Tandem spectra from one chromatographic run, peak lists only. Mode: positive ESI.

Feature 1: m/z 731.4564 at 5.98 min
BEGIN PEAKS
731.4559 : 100
729.9072 : 5
729.4329 : 4
619.1107 : 3
339.2549 : 4
144.0748 : 3
133.0862 : 4
END PEAKS

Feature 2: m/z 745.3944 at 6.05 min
BEGIN PEAKS
745.3940 : 100
744.4330 : 2
END PEAKS

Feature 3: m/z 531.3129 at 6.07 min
BEGIN PEAKS
531.3130 : 100
339.2533 : 6
295.2202 : 5
277.2152 : 7
END PEAKS

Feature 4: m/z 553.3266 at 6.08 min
BEGIN PEAKS
553.3287 : 100
339.2519 : 6
295.2285 : 6
277.2162 : 6
220.9331 : 5
133.0854 : 6
END PEAKS

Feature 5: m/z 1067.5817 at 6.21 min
BEGIN PEAKS
1067.5867 : 100
903.5491 : 4
902.5577 : 5
766.4313 : 6
749.4088 : 3
748.3990 : 6
603.3583 : 6
602.3605 : 17
601.3753 : 5
584.3478 : 3
466.2314 : 6
448.2166 : 6
302.1760 : 9
154.1594 : 3
END PEAKS

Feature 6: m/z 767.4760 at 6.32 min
BEGIN PEAKS
767.4755 : 100
765.4158 : 9
744.4362 : 5
744.0891 : 5
700.0703 : 4
427.1979 : 4
226.9494 : 12
END PEAKS

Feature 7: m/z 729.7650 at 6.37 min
BEGIN PEAKS
729.7633 : 100
727.7629 : 10
727.4318 : 7
686.4089 : 7
686.0799 : 6
685.7372 : 11
685.4040 : 10
670.7394 : 7
337.2279 : 5
307.2599 : 19
262.9203 : 5
133.0841 : 7
89.0605 : 10
END PEAKS

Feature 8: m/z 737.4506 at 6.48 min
BEGIN PEAKS
737.4486 : 100
735.9307 : 3
735.4427 : 4
734.7647 : 5
734.4366 : 4
690.7291 : 2
671.4106 : 2
308.2647 : 2
307.2618 : 16
133.0871 : 6
90.9781 : 2
END PEAKS

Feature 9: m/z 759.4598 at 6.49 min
BEGIN PEAKS
759.4628 : 100
757.4493 : 3
756.9600 : 2
756.4312 : 3
693.9209 : 2
693.4138 : 3
613.3459 : 2
569.3149 : 2
308.2672 : 4
307.2603 : 10
177.1114 : 2
140.0690 : 3
133.0860 : 3
89.0622 : 2
END PEAKS

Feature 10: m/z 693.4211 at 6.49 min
BEGIN PEAKS
693.4221 : 100
691.4265 : 4
691.0733 : 5
690.7468 : 13
690.4124 : 12
690.0757 : 11
675.3907 : 2
646.3773 : 4
308.2649 : 2
307.2632 : 13
288.9251 : 3
226.9468 : 2
144.0785 : 2
133.0860 : 3
END PEAKS

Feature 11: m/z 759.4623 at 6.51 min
BEGIN PEAKS
759.4600 : 100
756.9566 : 1
756.4649 : 1
734.7629 : 1
693.9237 : 2
693.4286 : 1
613.3386 : 1
309.2680 : 1
308.2648 : 3
307.2642 : 8
177.1126 : 1
140.0670 : 1
133.0852 : 4
89.0613 : 1
END PEAKS

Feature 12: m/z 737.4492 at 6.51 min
BEGIN PEAKS
737.4467 : 100
735.1052 : 2
734.9378 : 2
734.7650 : 4
734.4387 : 4
734.0944 : 2
690.4092 : 1
671.9065 : 1
308.2704 : 3
307.2627 : 11
133.0878 : 3
109.1026 : 1
89.0609 : 2
87.0443 : 1
END PEAKS

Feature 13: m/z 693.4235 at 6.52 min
BEGIN PEAKS
693.4202 : 100
691.4162 : 3
691.0792 : 6
690.7394 : 12
690.4089 : 21
690.0740 : 11
675.3925 : 3
646.7172 : 3
646.3778 : 4
646.0461 : 5
307.2643 : 10
177.1117 : 2
133.0851 : 4
89.0609 : 3
END PEAKS

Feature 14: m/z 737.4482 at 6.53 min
BEGIN PEAKS
737.4466 : 100
735.4394 : 1
734.9421 : 1
734.7720 : 2
734.4350 : 5
734.0970 : 2
690.4116 : 2
671.9112 : 1
308.2650 : 3
307.2627 : 14
177.1116 : 2
133.0851 : 4
89.0602 : 2
87.0445 : 1
END PEAKS

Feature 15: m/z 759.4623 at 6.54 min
BEGIN PEAKS
759.4594 : 100
757.4526 : 1
756.9573 : 1
756.4488 : 2
694.4283 : 1
693.9146 : 2
693.4269 : 1
308.2662 : 4
307.2628 : 13
177.1128 : 2
133.0853 : 3
95.0864 : 1
89.0603 : 1
87.0455 : 1
END PEAKS

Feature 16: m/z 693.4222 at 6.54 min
BEGIN PEAKS
693.4199 : 100
691.4097 : 3
691.0764 : 4
690.7427 : 9
690.4079 : 18
690.0717 : 10
676.0649 : 2
675.3984 : 2
646.3862 : 2
646.0535 : 2
308.2654 : 3
307.2625 : 11
177.1124 : 2
133.0855 : 4
END PEAKS

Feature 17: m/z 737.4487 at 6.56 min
BEGIN PEAKS
737.4474 : 100
735.4382 : 1
735.1060 : 2
734.7658 : 3
734.4344 : 10
734.1014 : 4
719.7642 : 1
690.0756 : 2
671.4078 : 2
308.2645 : 4
307.2618 : 13
177.1124 : 2
133.0868 : 4
89.0597 : 2
END PEAKS

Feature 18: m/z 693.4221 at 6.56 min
BEGIN PEAKS
693.4214 : 100
691.4146 : 6
691.0785 : 16
690.9074 : 3
690.7419 : 25
690.4096 : 43
690.0770 : 26
675.7324 : 5
675.3974 : 5
646.3777 : 4
646.0469 : 7
308.2641 : 4
307.2637 : 18
133.0847 : 7
END PEAKS

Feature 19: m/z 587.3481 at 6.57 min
BEGIN PEAKS
587.3464 : 100
568.3457 : 2
558.0054 : 2
543.3127 : 5
525.2858 : 2
437.2382 : 2
393.2128 : 3
307.2610 : 12
262.1881 : 2
144.0759 : 2
133.0850 : 5
109.1043 : 3
97.1017 : 2
END PEAKS

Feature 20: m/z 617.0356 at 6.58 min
BEGIN PEAKS
617.0329 : 100
558.0156 : 28
540.0063 : 92
477.9896 : 40
475.9928 : 24
455.9876 : 23
415.9724 : 18
413.9768 : 20
393.9717 : 26
351.9617 : 11
331.9532 : 15
307.2622 : 12
289.9423 : 8
269.9340 : 9
END PEAKS

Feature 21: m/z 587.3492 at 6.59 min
BEGIN PEAKS
587.3445 : 100
585.6748 : 8
585.3490 : 11
584.3499 : 7
558.0152 : 11
543.9969 : 6
308.2661 : 6
307.2617 : 15
262.1817 : 9
133.0872 : 13
107.0820 : 6
89.0624 : 6
END PEAKS

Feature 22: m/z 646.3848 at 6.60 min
BEGIN PEAKS
646.3836 : 100
644.8735 : 9
644.3743 : 11
644.0123 : 39
643.3813 : 7
602.6938 : 13
602.0248 : 14
371.1613 : 12
308.2690 : 8
307.2624 : 29
158.9646 : 7
133.0869 : 7
END PEAKS

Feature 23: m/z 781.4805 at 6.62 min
BEGIN PEAKS
781.4874 : 100
779.9553 : 5
779.4625 : 5
710.9246 : 4
307.2608 : 12
158.9609 : 6
133.0856 : 6
90.9780 : 4
END PEAKS

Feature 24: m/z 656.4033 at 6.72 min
BEGIN PEAKS
656.4033 : 100
654.4005 : 1
653.3756 : 1
590.8670 : 1
590.3584 : 1
481.2597 : 1
308.2642 : 2
307.2633 : 6
133.0860 : 2
END PEAKS

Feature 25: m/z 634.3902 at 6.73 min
BEGIN PEAKS
634.3895 : 100
631.8859 : 1
631.3817 : 1
577.3351 : 1
568.3456 : 1
308.2648 : 1
307.2618 : 6
226.9488 : 1
177.1126 : 1
133.0868 : 2
81.0718 : 1
END PEAKS

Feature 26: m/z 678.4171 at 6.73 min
BEGIN PEAKS
678.4163 : 100
676.4069 : 1
675.9103 : 1
622.3757 : 1
621.3672 : 1
613.3785 : 2
612.8760 : 3
612.3782 : 8
529.7835 : 1
344.2246 : 1
343.2143 : 1
307.2626 : 5
216.9240 : 1
177.1138 : 1
END PEAKS

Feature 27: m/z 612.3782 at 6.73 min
BEGIN PEAKS
612.3768 : 100
609.3685 : 1
555.3250 : 1
546.3354 : 1
343.2207 : 1
308.2656 : 1
307.2627 : 5
177.1127 : 1
133.0853 : 1
95.0871 : 1
89.0602 : 1
END PEAKS

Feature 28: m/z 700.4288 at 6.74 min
BEGIN PEAKS
700.4302 : 100
635.3911 : 6
634.8862 : 7
634.3909 : 10
524.8276 : 3
371.1606 : 3
343.2252 : 4
308.2693 : 2
307.2637 : 6
226.9531 : 2
89.0611 : 3
END PEAKS

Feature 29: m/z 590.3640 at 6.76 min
BEGIN PEAKS
590.3622 : 100
588.8542 : 1
588.3397 : 1
587.3511 : 1
573.3632 : 1
533.3198 : 1
524.3262 : 2
308.2669 : 3
307.2638 : 11
200.9512 : 1
133.0853 : 3
132.9882 : 1
109.0993 : 1
89.0571 : 2
END PEAKS

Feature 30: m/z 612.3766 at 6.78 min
BEGIN PEAKS
612.3759 : 100
609.3617 : 1
546.3354 : 1
308.2633 : 2
307.2622 : 6
216.9261 : 1
133.0836 : 1
95.0879 : 1
END PEAKS

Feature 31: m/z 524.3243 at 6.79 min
BEGIN PEAKS
524.3232 : 100
453.3212 : 2
350.2310 : 2
308.2643 : 4
307.2627 : 10
263.2343 : 1
243.1231 : 1
195.1266 : 1
184.0766 : 1
151.1473 : 2
133.0843 : 3
95.0852 : 2
89.0584 : 3
END PEAKS

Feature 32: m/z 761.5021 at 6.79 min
BEGIN PEAKS
761.5020 : 100
759.4854 : 1
758.4712 : 1
307.2634 : 1
226.9476 : 1
END PEAKS

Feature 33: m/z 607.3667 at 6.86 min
BEGIN PEAKS
607.3660 : 100
605.3575 : 1
541.3292 : 1
507.2663 : 1
307.2625 : 1
228.2045 : 1
227.2002 : 13
200.9505 : 1
177.1120 : 1
89.0601 : 1
END PEAKS

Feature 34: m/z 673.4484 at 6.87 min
BEGIN PEAKS
673.4492 : 100
671.3942 : 2
608.3687 : 3
607.8705 : 5
607.3592 : 8
262.9273 : 2
227.2049 : 2
200.9502 : 2
END PEAKS

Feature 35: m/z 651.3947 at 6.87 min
BEGIN PEAKS
651.3913 : 100
648.3916 : 3
586.3530 : 6
585.8569 : 22
585.3530 : 26
307.2644 : 6
227.2020 : 7
158.9632 : 3
END PEAKS

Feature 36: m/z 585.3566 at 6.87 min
BEGIN PEAKS
585.3541 : 100
582.8383 : 1
520.3172 : 1
519.8176 : 2
519.3166 : 4
228.2046 : 2
227.1998 : 11
133.0824 : 1
END PEAKS

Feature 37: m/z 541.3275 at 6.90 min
BEGIN PEAKS
541.3264 : 100
483.2780 : 1
476.2812 : 1
475.7901 : 3
475.2860 : 6
453.2719 : 1
431.7626 : 1
431.2587 : 1
228.2046 : 2
227.1999 : 12
177.1121 : 1
133.0841 : 1
102.0666 : 1
89.0619 : 1
END PEAKS

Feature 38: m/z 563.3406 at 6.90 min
BEGIN PEAKS
563.3390 : 100
561.3867 : 2
498.3109 : 5
497.7978 : 10
497.3005 : 18
475.7871 : 2
475.2873 : 10
461.2571 : 2
454.2762 : 2
453.7713 : 6
453.2746 : 20
277.0918 : 2
227.1991 : 14
END PEAKS

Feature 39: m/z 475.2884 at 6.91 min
BEGIN PEAKS
475.2873 : 100
472.2792 : 1
228.2030 : 5
227.2002 : 29
89.0610 : 2
END PEAKS

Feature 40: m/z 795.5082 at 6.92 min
BEGIN PEAKS
795.8860 : 1
795.5087 : 100
END PEAKS

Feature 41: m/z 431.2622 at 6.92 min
BEGIN PEAKS
431.2609 : 73
428.7534 : 4
428.2492 : 4
228.2045 : 17
227.2007 : 100
218.0974 : 4
196.0868 : 6
174.0718 : 7
133.0860 : 4
89.0597 : 7
END PEAKS

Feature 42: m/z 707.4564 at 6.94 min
BEGIN PEAKS
707.9041 : 1
707.8124 : 1
707.4568 : 100
END PEAKS

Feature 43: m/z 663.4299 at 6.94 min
BEGIN PEAKS
663.8640 : 1
663.7740 : 1
663.4307 : 100
END PEAKS

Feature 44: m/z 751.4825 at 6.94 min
BEGIN PEAKS
751.4824 : 100
END PEAKS

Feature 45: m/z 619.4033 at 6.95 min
BEGIN PEAKS
619.4045 : 100
419.2258 : 1
END PEAKS

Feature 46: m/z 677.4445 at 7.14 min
BEGIN PEAKS
677.4457 : 100
336.9294 : 3
226.9506 : 4
216.9217 : 4
200.9501 : 7
128.9568 : 2
END PEAKS

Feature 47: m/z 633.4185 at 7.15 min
BEGIN PEAKS
633.4182 : 100
226.9513 : 3
END PEAKS

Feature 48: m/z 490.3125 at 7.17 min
BEGIN PEAKS
490.3101 : 100
488.3302 : 5
487.3257 : 16
158.9636 : 6
90.9776 : 10
END PEAKS

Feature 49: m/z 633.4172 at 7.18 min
BEGIN PEAKS
633.4171 : 100
631.4348 : 3
597.3406 : 4
226.9503 : 12
158.9635 : 8
END PEAKS

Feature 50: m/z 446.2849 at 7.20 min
BEGIN PEAKS
446.2856 : 100
444.3051 : 8
443.2891 : 12
128.9509 : 10
END PEAKS

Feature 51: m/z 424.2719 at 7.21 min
BEGIN PEAKS
424.2697 : 100
324.3271 : 40
158.9649 : 14
END PEAKS

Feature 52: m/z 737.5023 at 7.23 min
BEGIN PEAKS
737.5031 : 100
307.2618 : 1
226.9501 : 1
200.9510 : 2
END PEAKS

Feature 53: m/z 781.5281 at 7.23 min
BEGIN PEAKS
781.5298 : 100
778.5023 : 2
303.2323 : 1
242.9353 : 1
158.9631 : 2
128.9507 : 1
90.9765 : 2
END PEAKS

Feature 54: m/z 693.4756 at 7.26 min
BEGIN PEAKS
693.4759 : 100
669.7438 : 1
307.2584 : 2
226.9523 : 2
158.9618 : 1
89.0597 : 1
80.9495 : 2
END PEAKS

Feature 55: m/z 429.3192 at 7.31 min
BEGIN PEAKS
429.3184 : 100
312.2966 : 2
311.2948 : 11
158.9639 : 1
END PEAKS

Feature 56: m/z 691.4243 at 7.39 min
BEGIN PEAKS
691.4235 : 100
689.4445 : 28
688.4239 : 5
669.3853 : 4
226.9514 : 6
218.9178 : 3
216.9213 : 9
200.9517 : 3
128.9517 : 4
END PEAKS

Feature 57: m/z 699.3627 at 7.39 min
BEGIN PEAKS
699.3600 : 100
697.4398 : 3
675.0478 : 2
644.0111 : 3
232.9112 : 2
226.9530 : 6
158.9657 : 4
81.0700 : 2
END PEAKS

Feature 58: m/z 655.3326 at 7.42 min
BEGIN PEAKS
655.3339 : 100
611.0222 : 3
393.2040 : 2
307.2625 : 2
250.8808 : 2
200.9540 : 4
133.0855 : 2
END PEAKS

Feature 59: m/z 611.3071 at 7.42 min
BEGIN PEAKS
611.3066 : 100
307.2627 : 1
226.9498 : 2
200.9523 : 5
158.9661 : 1
END PEAKS

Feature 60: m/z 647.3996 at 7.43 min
BEGIN PEAKS
647.3950 : 100
645.4171 : 7
644.0038 : 6
626.3754 : 5
626.0403 : 10
625.7039 : 27
625.3624 : 23
581.6766 : 5
307.2612 : 8
258.9111 : 5
200.9517 : 7
158.9649 : 5
END PEAKS

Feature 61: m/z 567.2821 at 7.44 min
BEGIN PEAKS
567.2819 : 100
227.2017 : 2
226.9499 : 4
158.9653 : 2
90.9762 : 1
END PEAKS

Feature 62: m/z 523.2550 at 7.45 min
BEGIN PEAKS
523.2556 : 100
521.3424 : 1
128.9563 : 1
END PEAKS

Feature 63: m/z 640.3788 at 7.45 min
BEGIN PEAKS
640.3817 : 100
596.3491 : 13
596.0197 : 11
307.2598 : 8
227.2014 : 13
158.9633 : 7
128.9523 : 6
END PEAKS

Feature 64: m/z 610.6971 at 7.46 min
BEGIN PEAKS
610.6937 : 100
608.6941 : 3
608.3721 : 5
607.3912 : 8
567.0056 : 3
481.2565 : 3
336.9231 : 4
226.9511 : 4
200.9510 : 17
158.9630 : 4
123.1189 : 3
END PEAKS

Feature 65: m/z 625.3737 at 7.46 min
BEGIN PEAKS
625.3707 : 5
623.0314 : 25
622.0288 : 100
558.0154 : 4
540.0051 : 12
477.9877 : 5
END PEAKS

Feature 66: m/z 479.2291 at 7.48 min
BEGIN PEAKS
479.2305 : 100
216.9203 : 5
END PEAKS

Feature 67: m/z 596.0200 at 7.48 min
BEGIN PEAKS
596.0190 : 100
594.3436 : 3
564.3531 : 3
552.3314 : 6
551.9972 : 3
227.1984 : 5
200.9510 : 6
164.9218 : 4
END PEAKS

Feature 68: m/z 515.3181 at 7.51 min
BEGIN PEAKS
515.3181 : 100
128.9552 : 4
END PEAKS

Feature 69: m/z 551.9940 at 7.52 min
BEGIN PEAKS
551.9929 : 100
519.8350 : 13
519.3403 : 12
307.2677 : 13
128.9556 : 10
END PEAKS

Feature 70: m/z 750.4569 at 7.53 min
BEGIN PEAKS
750.4555 : 100
748.4771 : 1
724.7784 : 1
684.9117 : 2
684.4149 : 2
308.2648 : 1
307.2650 : 5
226.9518 : 2
216.9248 : 1
177.1093 : 2
158.9635 : 1
133.0851 : 3
90.9765 : 1
89.0603 : 1
END PEAKS

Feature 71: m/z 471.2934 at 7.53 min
BEGIN PEAKS
471.2922 : 100
200.9497 : 2
128.9519 : 2
END PEAKS

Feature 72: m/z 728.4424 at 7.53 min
BEGIN PEAKS
728.4417 : 100
726.4428 : 1
703.4106 : 1
684.4024 : 1
662.9012 : 1
308.2657 : 1
307.2608 : 4
262.9243 : 1
226.9472 : 2
200.9511 : 2
177.1120 : 1
133.0867 : 2
89.0617 : 1
END PEAKS

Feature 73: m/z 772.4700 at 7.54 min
BEGIN PEAKS
772.4687 : 100
769.4621 : 1
724.7626 : 1
706.9343 : 4
706.4324 : 7
308.2695 : 2
307.2608 : 5
226.9492 : 3
216.9252 : 2
200.9507 : 1
158.9632 : 1
133.0865 : 2
128.9528 : 1
89.0603 : 2
END PEAKS

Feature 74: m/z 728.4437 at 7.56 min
BEGIN PEAKS
728.4434 : 100
724.7626 : 2
709.7549 : 1
662.8886 : 1
662.4100 : 2
507.2704 : 3
308.2636 : 2
307.2641 : 6
255.2324 : 6
226.9519 : 2
200.9580 : 2
177.1143 : 1
158.9630 : 2
89.0608 : 2
END PEAKS

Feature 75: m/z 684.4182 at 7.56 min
BEGIN PEAKS
684.4167 : 100
681.9095 : 2
681.0610 : 1
618.3737 : 2
508.2727 : 1
507.2698 : 5
308.2699 : 3
307.2643 : 3
294.8715 : 1
216.9218 : 4
158.9651 : 2
END PEAKS

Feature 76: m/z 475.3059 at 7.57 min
BEGIN PEAKS
475.3056 : 100
216.9211 : 5
200.9525 : 8
END PEAKS

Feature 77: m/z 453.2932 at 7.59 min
BEGIN PEAKS
453.2926 : 100
END PEAKS

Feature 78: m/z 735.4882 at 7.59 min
BEGIN PEAKS
735.4863 : 100
733.9570 : 1
733.5099 : 1
733.4649 : 1
732.5032 : 2
706.9551 : 1
706.4287 : 3
507.2703 : 2
307.2672 : 1
305.2460 : 1
226.9527 : 2
200.9537 : 2
158.9646 : 1
133.0835 : 1
END PEAKS

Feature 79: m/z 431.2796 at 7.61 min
BEGIN PEAKS
431.2808 : 100
311.2964 : 16
226.9485 : 12
158.9649 : 21
90.9758 : 9
END PEAKS

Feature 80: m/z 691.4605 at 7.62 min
BEGIN PEAKS
691.4615 : 100
689.9350 : 8
689.4271 : 5
603.3649 : 3
294.8873 : 3
226.9521 : 12
216.9238 : 10
200.9514 : 4
158.9605 : 3
90.9747 : 3
END PEAKS

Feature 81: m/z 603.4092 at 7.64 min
BEGIN PEAKS
603.4097 : 100
600.4170 : 13
283.2578 : 3
200.9532 : 3
133.0854 : 2
END PEAKS

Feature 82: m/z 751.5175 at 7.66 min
BEGIN PEAKS
751.5180 : 100
751.3881 : 1
750.9552 : 1
750.4579 : 1
END PEAKS

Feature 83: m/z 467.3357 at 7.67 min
BEGIN PEAKS
467.3338 : 100
173.0774 : 2
END PEAKS

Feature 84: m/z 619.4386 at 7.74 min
BEGIN PEAKS
619.4391 : 100
558.0171 : 5
541.0160 : 1
540.0059 : 19
477.9878 : 6
475.9926 : 4
455.9908 : 3
415.9713 : 3
413.9743 : 2
393.9709 : 5
351.9620 : 1
331.9543 : 2
329.9593 : 1
289.9426 : 1
END PEAKS

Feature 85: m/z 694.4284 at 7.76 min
BEGIN PEAKS
694.4300 : 29
692.4244 : 48
691.9281 : 81
691.4244 : 100
226.9509 : 9
216.9216 : 5
END PEAKS

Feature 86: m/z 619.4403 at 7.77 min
BEGIN PEAKS
619.4390 : 100
558.0151 : 22
541.0116 : 5
540.0070 : 65
477.9895 : 27
475.9944 : 14
457.9861 : 5
455.9886 : 11
415.9738 : 9
413.9793 : 5
393.9701 : 12
351.9590 : 6
331.9540 : 8
289.9431 : 7
END PEAKS

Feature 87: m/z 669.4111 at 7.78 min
BEGIN PEAKS
669.4109 : 100
667.4391 : 1
307.2631 : 3
262.9265 : 1
218.9223 : 2
200.9535 : 5
END PEAKS

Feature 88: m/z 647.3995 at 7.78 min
BEGIN PEAKS
647.3969 : 100
644.0438 : 1
626.3849 : 1
626.0503 : 1
582.3412 : 1
519.2620 : 1
307.2622 : 2
158.9620 : 1
END PEAKS

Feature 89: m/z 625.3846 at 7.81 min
BEGIN PEAKS
625.3843 : 28
623.0312 : 26
622.0286 : 100
558.0165 : 4
540.0070 : 14
477.9895 : 4
END PEAKS

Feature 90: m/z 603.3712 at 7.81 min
BEGIN PEAKS
603.3713 : 100
582.0209 : 1
307.2642 : 2
133.0855 : 1
END PEAKS

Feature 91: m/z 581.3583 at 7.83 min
BEGIN PEAKS
581.3580 : 100
307.2639 : 2
109.1026 : 1
END PEAKS

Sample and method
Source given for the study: Marine Sediment
Acquired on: impact
Material: marine reef sediment
Extract: 50% methanol
Method: C18 RP-UHPLC, positive mode, Bruker maXis Impact
Project: SEED Sediment Samples Dec 2018
Accession: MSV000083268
